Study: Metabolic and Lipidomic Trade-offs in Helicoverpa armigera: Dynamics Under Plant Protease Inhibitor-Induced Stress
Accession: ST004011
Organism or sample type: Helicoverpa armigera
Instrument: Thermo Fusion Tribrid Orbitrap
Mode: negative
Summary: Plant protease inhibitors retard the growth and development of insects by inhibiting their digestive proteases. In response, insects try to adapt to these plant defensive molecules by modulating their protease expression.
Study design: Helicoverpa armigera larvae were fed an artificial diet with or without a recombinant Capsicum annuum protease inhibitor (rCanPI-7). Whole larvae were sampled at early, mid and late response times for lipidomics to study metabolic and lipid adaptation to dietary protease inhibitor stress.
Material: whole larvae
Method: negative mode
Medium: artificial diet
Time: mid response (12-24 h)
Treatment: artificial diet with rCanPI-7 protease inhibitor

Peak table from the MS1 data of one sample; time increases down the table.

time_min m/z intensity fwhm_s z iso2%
1.52 536.8848 1.1e4 11 - -
1.55 582.3425 7.5e4 11 1 -
1.55 448.2476 6.1e4 12 - -
1.55 413.2551 5.2e4 19 1 -
1.55 275.1690 4.7e4 16 - -
1.55 317.2124 4.5e4 14 1 -
1.55 316.9477 4.1e4 12 - -
1.55 403.2262 3.4e4 12 - -
1.55 248.9608 3.3e4 14 - -
1.55 386.2918 2.6e4 14 - -
1.55 604.2887 2.4e4 11 - -
1.55 468.8972 2.2e4 16 - -
1.55 310.9320 1.8e4 16 - -
1.55 446.9067 1.7e4 9 - -
1.55 525.3353 1.6e4 23 - -
1.55 242.9438 1.6e4 14 - -
1.55 516.2354 1.4e4 12 - -
1.55 462.8803 1.3e4 11 - -
1.55 484.8715 1.1e4 34 - -
1.55 405.2235 1.1e4 9 - -
1.55 260.8741 1.0e4 34 - -
1.55 529.2482 9.5e3 9 - -
1.58 493.2903 5.4e4 9 - -
1.58 799.2529 5.4e4 9 1 -
1.58 619.2901 5.3e4 16 1 -
1.58 427.3181 3.9e4 21 1 -
1.58 867.2403 3.4e4 9 - -
1.58 323.1690 1.8e4 25 - -
1.58 561.2776 1.8e4 7 - -
1.58 361.2001 1.3e4 9 - -
1.58 275.2021 1.2e4 12 - -
1.58 495.2936 1.1e4 7 - -
1.61 679.2514 5.1e4 11 - -
1.61 379.1567 4.8e4 21 - -
1.61 256.1921 4.6e4 11 - -
1.61 431.2212 3.8e4 18 1 -
1.61 747.2392 3.2e4 9 - -
1.61 815.2267 2.1e4 9 - -
1.61 653.2493 2.1e4 12 - -
1.61 557.2740 1.7e4 12 - -
